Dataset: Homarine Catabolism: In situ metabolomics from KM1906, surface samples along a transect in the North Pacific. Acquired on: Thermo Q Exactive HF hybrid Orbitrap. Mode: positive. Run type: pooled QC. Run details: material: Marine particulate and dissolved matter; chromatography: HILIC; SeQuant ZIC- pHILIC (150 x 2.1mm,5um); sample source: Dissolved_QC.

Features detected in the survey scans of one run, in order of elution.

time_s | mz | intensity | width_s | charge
165 | 114.105 | 2.2e4 | 9 | -
165 | 143.082 | 2.0e4 | 8 | -
165 | 239.128 | 2.0e4 | 17 | -
165 | 262.238 | 2.0e4 | 31 | -
165 | 394.353 | 1.9e4 | 6 | -
166 | 155.045 | 3.9e4 | 24 | -
166 | 182.082 | 2.6e4 | 40 | -
166 | 191.164 | 2.6e4 | 53 | -
166 | 318.301 | 2.5e4 | 17 | -
166 | 203.184 | 2.5e4 | 13 | -
166 | 77.039 | 2.2e4 | 16 | -
166 | 186.197 | 2.2e4 | 19 | -
166 | 117.103 | 2.1e4 | 26 | -
166 | 304.249 | 1.8e4 | 6 | -
167 | 131.090 | 2.9e4 | 38 | -
167 | 182.191 | 2.5e4 | 33 | -
167 | 61.049 | 2.0e4 | 8 | -
167 | 141.066 | 2.0e4 | 6 | -
167 | 262.165 | 1.9e4 | 11 | -
168 | 166.966 | 3.0e4 | 47 | -
168 | 129.139 | 2.0e4 | 18 | -
169 | 137.035 | 3.6e4 | 22 | -
169 | 108.045 | 2.5e4 | 9 | -
169 | 294.952 | 2.1e4 | 20 | -
170 | 198.113 | 2.5e4 | 14 | -
171 | 98.052 | 3.0e4 | 18 | -
171 | 334.311 | 2.4e4 | 67 | -
171 | 133.106 | 2.2e4 | 60 | -
171 | 151.092 | 2.1e4 | 8 | -
171 | 158.097 | 2.0e4 | 14 | -
172 | 332.280 | 3.0e4 | 47 | -
172 | 227.201 | 2.6e4 | 51 | -
172 | 476.302 | 2.3e4 | 7 | -
172 | 184.097 | 2.2e4 | 45 | -
172 | 354.099 | 2.1e4 | 9 | -
172 | 170.998 | 2.0e4 | 16 | -
173 | 324.077 | 6.8e4 | 96 | -
173 | 344.299 | 2.3e4 | 33 | -
173 | 148.039 | 2.3e4 | 9 | -
173 | 222.113 | 2.2e4 | 39 | -
173 | 119.086 | 2.1e4 | 7 | -
173 | 382.877 | 2.0e4 | 14 | -
173 | 139.076 | 1.9e4 | 14 | -
173 | 156.150 | 3.9e4 | 106 | -
173 | 399.395 | 2.9e4 | 60 | -
173 | 234.134 | 2.7e4 | 23 | -
173 | 123.117 | 2.6e4 | 48 | -
173 | 136.112 | 2.0e4 | 6 | -
173 | 205.086 | 1.9e4 | 19 | -
174 | 84.081 | 3.9e4 | 55 | -
174 | 394.353 | 2.8e4 | 24 | -
174 | 304.248 | 2.0e4 | 5 | -
175 | 226.053 | 3.0e4 | 150 | -
175 | 428.276 | 2.3e4 | 39 | -
175 | 88.096 | 2.2e4 | 16 | -
175 | 126.055 | 2.1e4 | 6 | -
175 | 140.011 | 2.1e4 | 8 | -
175 | 65.027 | 2.0e4 | 13 | -
176 | 148.097 | 2.2e4 | 30 | -
176 | 146.081 | 2.0e4 | 14 | -
176 | 202.108 | 1.9e4 | 18 | -
176 | 61.049 | 1.8e4 | 6 | -
177 | 141.114 | 8.8e4 | 10 | -
177 | 109.077 | 3.4e4 | 144 | -
177 | 170.027 | 2.2e4 | 6 | -
177 | 213.114 | 1.9e4 | 9 | -
178 | 169.122 | 2.6e4 | 59 | -
178 | 137.108 | 2.2e4 | 31 | -
178 | 202.964 | 2.2e4 | 9 | -
178 | 199.144 | 2.0e4 | 18 | -
179 | 302.306 | 2.9e4 | 84 | -
179 | 111.081 | 2.5e4 | 14 | -
179 | 592.461 | 2.2e4 | 49 | -
179 | 172.133 | 1.9e4 | 12 | -
180 | 222.950 | 2.8e4 | 28 | -
180 | 424.363 | 2.2e4 | 9 | -
180 | 140.986 | 2.0e4 | 7 | -
180 | 185.117 | 1.9e4 | 8 | -
181 | 176.071 | 2.5e4 | 22 | -
181 | 186.149 | 1.9e4 | 21 | -
182 | 218.212 | 3.0e4 | 58 | -
182 | 152.034 | 2.9e4 | 30 | -
183 | 169.097 | 2.6e4 | 12 | -
183 | 185.154 | 2.0e4 | 8 | -
183 | 147.077 | 1.8e4 | 9 | -
184 | 165.139 | 2.5e4 | 21 | -
184 | 342.107 | 2.1e4 | 9 | -
184 | 235.081 | 2.1e4 | 8 | -
186 | 131.082 | 2.4e4 | 38 | -
187 | 205.086 | 2.4e4 | 29 | -
187 | 116.053 | 2.0e4 | 11 | -
187 | 157.086 | 1.9e4 | 10 | -
188 | 151.112 | 2.0e4 | 18 | -
188 | 196.081 | 1.9e4 | 30 | -
188 | 187.144 | 1.8e4 | 8 | -
189 | 162.055 | 7.1e4 | 27 | -
189 | 148.051 | 2.9e4 | 26 | -
189 | 185.092 | 2.6e4 | 22 | -
189 | 184.133 | 2.2e4 | 44 | -
189 | 186.197 | 2.0e4 | 16 | -
